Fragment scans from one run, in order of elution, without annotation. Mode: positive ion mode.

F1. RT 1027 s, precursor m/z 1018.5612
dominant [>60%]:
777.4271; 833.5090
major [25-60%]:
493.2437; 549.4216; 1001.5397
minor [5-25%]:
265.2724; 1000.3028
trace [<5%]:
793.3339; 983.7725

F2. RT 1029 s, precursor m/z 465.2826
dominant [>60%]:
437.2718
minor [5-25%]:
237.1015; 353.2141; 391.2656; 409.1664; 419.2664; 447.2775
trace [<5%]:
167.1068; 193.1148; 255.1147; 363.1621

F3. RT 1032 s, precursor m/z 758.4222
dominant [>60%]:
493.2642; 741.3113
minor [5-25%]:
184.0147; 573.3250
trace [<5%]:
289.1338; 339.9264; 529.4835; 617.6757; 741.9509

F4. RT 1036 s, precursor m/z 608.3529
dominant [>60%]:
465.1785
major [25-60%]:
283.0497; 291.2062; 591.3614
minor [5-25%]:
150.9660; 165.0530; 195.0034; 209.0699; 239.0257; 253.0624; 327.0784; 335.2469; 552.3430; 590.4360

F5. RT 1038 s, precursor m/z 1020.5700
dominant [>60%]:
779.4266; 835.5455
major [25-60%]:
494.2156; 550.3934; 778.4475; 834.4764; 1003.5593
minor [5-25%]:
265.1267; 493.2922; 495.2527; 549.3318; 551.4060; 777.4410; 1002.4226

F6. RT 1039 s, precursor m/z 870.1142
dominant [>60%]:
496.0473
minor [5-25%]:
339.9305; 514.0224; 853.0931

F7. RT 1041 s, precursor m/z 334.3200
dominant [>60%]:
285.3153
major [25-60%]:
122.0723; 315.3265
minor [5-25%]:
123.0803; 284.3284
trace [<5%]:
286.3190; 297.3207

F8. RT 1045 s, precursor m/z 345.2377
dominant [>60%]:
245.1230
major [25-60%]:
313.1796; 327.2098
minor [5-25%]:
233.0796; 289.1458; 299.2069; 315.2069
trace [<5%]:
309.2079; 317.2036; 326.2473; 328.2439

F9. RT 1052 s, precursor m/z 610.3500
dominant [>60%]:
153.0117
major [25-60%]:
121.0641; 151.0148; 247.2042
minor [5-25%]:
147.0796; 152.0182; 165.0901; 291.2303
trace [<5%]:
109.0224; 122.0677; 149.0951; 197.0380; 209.1161; 248.2074

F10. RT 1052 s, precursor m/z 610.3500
dominant [>60%]:
467.1686
major [25-60%]:
285.0229; 291.1836; 593.3159
minor [5-25%]:
150.9540; 152.9572; 165.0216; 209.0226; 253.0617; 283.0156; 335.2139; 465.1281; 466.1870; 592.3478

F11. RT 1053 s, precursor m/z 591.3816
dominant [>60%]:
440.3339
major [25-60%]:
296.1842; 427.3011; 485.3569; 515.3293; 574.4001
minor [5-25%]:
239.1238; 334.1901; 383.2879; 443.2681; 457.2978; 484.3866; 500.3758; 528.3425

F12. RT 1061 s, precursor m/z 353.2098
dominant [>60%]:
297.1517; 335.2660
major [25-60%]:
336.2914
minor [5-25%]:
227.0900; 241.0820; 269.1455; 283.1182; 315.2234; 317.2900; 325.2021; 353.2097
trace [<5%]:
279.1762; 309.2900; 334.3853

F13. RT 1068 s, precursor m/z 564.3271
dominant [>60%]:
421.1576
minor [5-25%]:
150.9614; 209.0598; 283.0477; 291.1897; 547.3268
trace [<5%]:
165.0549; 327.0646; 335.2064

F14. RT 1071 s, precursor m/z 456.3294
dominant [>60%]:
313.1256; 385.3008; 386.3043; 439.2923
major [25-60%]:
227.0930; 288.2731; 353.2766; 377.2512; 382.2166; 438.3225
minor [5-25%]:
271.1457; 315.2376; 316.1632; 333.3163

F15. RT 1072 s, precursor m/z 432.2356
dominant [>60%]:
415.2182
major [25-60%]:
414.2571
minor [5-25%]:
320.9125; 322.8969; 361.2542; 376.1829; 413.4495; 416.1537
trace [<5%]:
288.2801; 316.2700; 317.2236; 397.2789; 400.1728; 423.7267

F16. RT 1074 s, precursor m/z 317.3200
dominant [>60%]:
317.3235
major [25-60%]:
106.0861
minor [5-25%]:
106.0636; 157.9708; 196.8095; 230.0270

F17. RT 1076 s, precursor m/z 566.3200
dominant [>60%]:
423.1580
major [25-60%]:
549.3248
minor [5-25%]:
152.9562; 209.0608; 285.0477; 291.2069; 335.2135; 422.1870
trace [<5%]:
165.0467; 329.1027

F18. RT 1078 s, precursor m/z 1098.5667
dominant [>60%]:
703.3806; 987.5789
minor [5-25%]:
419.3310; 569.3500; 813.4678; 853.5749; 947.4632; 1098.5774
trace [<5%]:
1080.7693

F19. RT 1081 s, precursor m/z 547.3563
dominant [>60%]:
441.3462; 471.3460
major [25-60%]:
378.2407; 383.2576; 396.3026; 484.3267; 530.3875
minor [5-25%]:
339.2465; 366.2821; 399.2497; 413.2613; 424.3145; 427.2752; 456.3272

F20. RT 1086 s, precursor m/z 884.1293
dominant [>60%]:
510.1097
minor [5-25%]:
339.9678; 528.0635; 867.0081

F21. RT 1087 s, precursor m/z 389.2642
dominant [>60%]:
315.2131
minor [5-25%]:
129.0385; 315.8302; 319.1838; 333.1687; 343.2086

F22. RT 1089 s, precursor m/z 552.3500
dominant [>60%]:
184.0725
major [25-60%]:
185.0762
minor [5-25%]:
120.9655; 164.0075; 186.0769; 389.3030; 411.2846; 509.2613

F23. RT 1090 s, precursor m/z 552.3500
dominant [>60%]:
184.0101; 509.2605
major [25-60%]:
185.0060
minor [5-25%]:
163.9541; 186.0157; 411.2964; 534.2917
trace [<5%]:
429.2927; 496.2867; 509.9447

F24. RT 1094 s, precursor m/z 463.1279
dominant [>60%]:
389.1783
major [25-60%]:
197.0202; 233.1487; 333.2376; 351.2039; 353.2004; 375.2841; 407.2253; 417.3304; 427.2781; 431.3105; 435.3236
minor [5-25%]:
329.2416; 363.1658

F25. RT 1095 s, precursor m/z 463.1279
dominant [>60%]:
389.2064; 407.2081; 445.3123
major [25-60%]:
381.2520; 417.3146; 420.2314; 427.3289; 431.3409; 435.3205; 446.2895
minor [5-25%]:
393.3101; 419.2720; 444.3873; 454.3832

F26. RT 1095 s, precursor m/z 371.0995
dominant [>60%]:
315.1577
major [25-60%]:
287.1630
minor [5-25%]:
285.0084; 355.0684

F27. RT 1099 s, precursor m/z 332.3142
dominant [>60%]:
122.0455; 284.2713; 314.2900
minor [5-25%]:
271.3034; 313.3635
trace [<5%]:
118.1173; 245.2610; 270.2580; 296.3171; 315.1980

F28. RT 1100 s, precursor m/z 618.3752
dominant [>60%]:
601.4328
major [25-60%]:
531.2413; 600.5134
minor [5-25%]:
291.2033; 382.2021; 419.4453; 433.2129; 562.3321; 573.4887; 574.4460; 575.4797; 582.4509; 583.3936; 599.8925

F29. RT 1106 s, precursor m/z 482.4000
dominant [>60%]:
465.3810
major [25-60%]:
283.1333
minor [5-25%]:
341.2622; 464.3914

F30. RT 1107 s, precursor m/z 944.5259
dominant [>60%]:
549.3732; 703.5114; 926.7540; 927.5344
major [25-60%]:
793.1429; 808.6252; 833.4695; 884.5878
minor [5-25%]:
419.1639; 873.5739; 888.5066; 909.5529; 915.0295; 925.7468

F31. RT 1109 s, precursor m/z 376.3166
dominant [>60%]:
316.1885; 358.2010; 359.2401
major [25-60%]:
305.1708; 315.2521; 345.1231
minor [5-25%]:
242.2003; 259.1071; 302.2161; 306.1282; 320.1720; 341.2000; 348.2765; 357.3074

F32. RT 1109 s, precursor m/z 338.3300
dominant [>60%]:
320.3017; 321.2873
major [25-60%]:
302.2838; 303.2624
minor [5-25%]:
281.1823; 282.1576; 323.1976
trace [<5%]:
227.2488; 241.1762; 319.3101

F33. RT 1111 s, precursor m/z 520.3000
dominant [>60%]:
377.1196
minor [5-25%]:
150.9485; 283.0275; 503.2661
trace [<5%]:
165.0210

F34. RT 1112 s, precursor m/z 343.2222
dominant [>60%]:
315.2100; 325.1844
major [25-60%]:
287.1360
minor [5-25%]:
119.0441; 167.1128; 223.0589; 233.0821; 240.2650; 269.1697; 297.1392; 301.2062; 307.2074; 326.3820; 327.0159

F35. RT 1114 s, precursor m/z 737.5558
dominant [>60%]:
677.4393; 719.3948; 720.4434
minor [5-25%]:
263.1846; 453.2408; 552.5916; 602.1203; 639.5439; 646.4542; 681.4376; 701.4700; 702.4901; 707.4045; 721.6126

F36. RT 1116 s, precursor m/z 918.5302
dominant [>60%]:
883.5081; 900.6324; 901.6055
major [25-60%]:
882.5937
minor [5-25%]:
602.2994; 640.5101; 658.6202; 782.6868; 825.7252; 827.5413; 833.7387; 844.6155; 872.4777; 874.2599

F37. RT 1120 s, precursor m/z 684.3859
dominant [>60%]:
667.3885
minor [5-25%]:
183.9921; 419.2365; 429.0474; 573.3408; 666.4929
trace [<5%]:
493.3276

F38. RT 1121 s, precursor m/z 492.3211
dominant [>60%]:
475.2922
major [25-60%]:
436.2252
minor [5-25%]:
403.1661; 419.2316; 435.2580; 456.3447; 457.3447; 474.2633; 475.9602
trace [<5%]:
418.2770; 421.3095; 422.3267; 455.3600

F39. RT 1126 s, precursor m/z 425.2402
dominant [>60%]:
351.2026
minor [5-25%]:
271.1393; 355.1614; 379.1784; 407.2891
trace [<5%]:
369.2023; 408.2880

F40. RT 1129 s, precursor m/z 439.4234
dominant [>60%]:
422.3317
major [25-60%]:
403.2933
minor [5-25%]:
239.0845; 240.0872; 352.2958; 383.1482; 421.2979
trace [<5%]:
351.1942; 369.1447; 376.3071

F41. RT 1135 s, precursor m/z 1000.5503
dominant [>60%]:
549.3394
major [25-60%]:
741.3852; 759.4044; 833.4478; 965.4340
minor [5-25%]:
265.1481; 457.3423; 475.2438; 569.3593; 793.5196
trace [<5%]:
325.1708; 327.1983; 760.0402; 792.8970

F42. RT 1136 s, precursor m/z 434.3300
dominant [>60%]:
333.2207; 363.2422
major [25-60%]:
334.2442; 364.2363
minor [5-25%]:
403.3222; 404.3305; 415.3312; 416.3095; 434.3307

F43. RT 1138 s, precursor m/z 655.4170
dominant [>60%]:
637.4770
major [25-60%]:
599.3417
minor [5-25%]:
184.0297; 259.1076; 298.2644; 581.4647
trace [<5%]:
579.5466; 600.3989; 625.6613; 638.4867

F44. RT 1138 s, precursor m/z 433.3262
dominant [>60%]:
333.2419; 363.2607
major [25-60%]:
403.3238; 415.3251
trace [<5%]:
377.1656; 416.2444

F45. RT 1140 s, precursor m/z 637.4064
dominant [>60%]:
259.1351
minor [5-25%]:
203.0764; 581.3520
trace [<5%]:
184.0252; 260.1314

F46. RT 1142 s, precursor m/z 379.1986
dominant [>60%]:
323.1209; 361.2250
major [25-60%]:
343.1870; 347.1559
minor [5-25%]:
195.0709; 333.2501; 344.2384; 346.1857; 351.1587; 362.2217
trace [<5%]:
196.1489; 315.3096; 337.2119; 360.3594

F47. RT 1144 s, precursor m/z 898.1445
dominant [>60%]:
524.1083
minor [5-25%]:
339.9730; 542.0854; 881.0811

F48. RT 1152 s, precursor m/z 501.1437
dominant [>60%]:
431.3563; 484.2000
minor [5-25%]:
304.2729; 349.2451; 445.2329; 465.2943; 483.5007
trace [<5%]:
339.9306; 397.2800; 398.3209; 482.3686

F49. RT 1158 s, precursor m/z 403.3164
dominant [>60%]:
333.2153
major [25-60%]:
251.1374; 315.2029; 385.2344
minor [5-25%]:
303.2064; 321.2144; 329.1492; 343.1573; 347.1374
trace [<5%]:
143.0543

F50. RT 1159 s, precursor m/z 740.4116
dominant [>60%]:
705.3856
major [25-60%]:
475.2354; 723.3943
minor [5-25%]:
173.0473; 573.3036; 599.5747; 642.5583; 681.4318; 704.4855; 722.5320
trace [<5%]:
291.2715; 493.2908; 607.3790; 667.4112

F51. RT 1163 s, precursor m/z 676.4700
dominant [>60%]:
547.3040; 603.3553; 659.4160
major [25-60%]:
184.0000; 546.3004; 602.4631; 641.4668
minor [5-25%]:
545.2643; 564.2566; 585.4611; 601.4950; 603.9587; 658.5541
trace [<5%]:
477.2068

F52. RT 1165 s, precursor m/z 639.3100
dominant [>60%]:
582.3577
major [25-60%]:
581.7078; 583.2426
trace [<5%]:
526.2624

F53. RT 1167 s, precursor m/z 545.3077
dominant [>60%]:
527.3300; 528.3758
major [25-60%]:
489.2554
minor [5-25%]:
471.2721; 485.3285; 510.4564; 517.3271; 528.9958
trace [<5%]:
209.0939; 235.0695; 253.0863; 291.1354; 309.0929; 526.6605

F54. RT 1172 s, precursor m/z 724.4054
dominant [>60%]:
364.2559
major [25-60%]:
361.3269; 706.4671; 707.4945
minor [5-25%]:
583.5947; 626.5668; 637.3523; 664.4579; 668.4653; 675.5939; 681.5964; 690.5617; 694.1776
trace [<5%]:
665.4870

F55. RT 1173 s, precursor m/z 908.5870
dominant [>60%]:
890.5403; 891.5392
major [25-60%]:
650.6700; 873.4317
minor [5-25%]:
282.9995; 364.1933; 463.1674; 632.4698; 648.5906; 705.6647; 823.5059; 838.2722; 863.5580; 881.4024

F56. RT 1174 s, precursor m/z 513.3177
dominant [>60%]:
209.0328; 495.3519
major [25-60%]:
265.1445; 341.1465; 457.2122; 496.3410
minor [5-25%]:
135.0172; 191.1197; 221.0710; 415.2607; 421.2094; 467.2532; 469.2776; 494.3981

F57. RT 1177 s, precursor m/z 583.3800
dominant [>60%]:
219.1229; 527.2116
minor [5-25%]:
526.1996

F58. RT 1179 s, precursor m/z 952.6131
dominant [>60%]:
935.7785
major [25-60%]:
917.7298; 934.6284
minor [5-25%]:
519.2844; 605.4375; 658.3967; 690.5865; 692.5930; 708.0057; 867.6103; 883.3423; 896.7055; 906.5298; 916.9117

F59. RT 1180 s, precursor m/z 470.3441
dominant [>60%]:
452.3547
major [25-60%]:
270.2407
minor [5-25%]:
288.1824; 414.0942; 453.3381
trace [<5%]:
413.0685

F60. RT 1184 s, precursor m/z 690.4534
dominant [>60%]:
561.3167; 617.3467; 681.6453
minor [5-25%]:
505.2208; 543.3620; 569.2530; 599.3798; 631.4238; 637.7228; 655.5494; 672.5547; 673.4510
trace [<5%]:
570.0566; 659.8165

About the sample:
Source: Homo sapiens
Mass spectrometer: LTQ Orbitrap Velos
Preparation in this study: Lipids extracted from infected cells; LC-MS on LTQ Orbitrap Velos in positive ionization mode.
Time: 36 h post-infection
Material: cells
Method: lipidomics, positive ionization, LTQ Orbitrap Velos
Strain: 2B4
Treatment: icSARS-CoV delta ORF6 mutant infection
Dose: MOI 5
Title: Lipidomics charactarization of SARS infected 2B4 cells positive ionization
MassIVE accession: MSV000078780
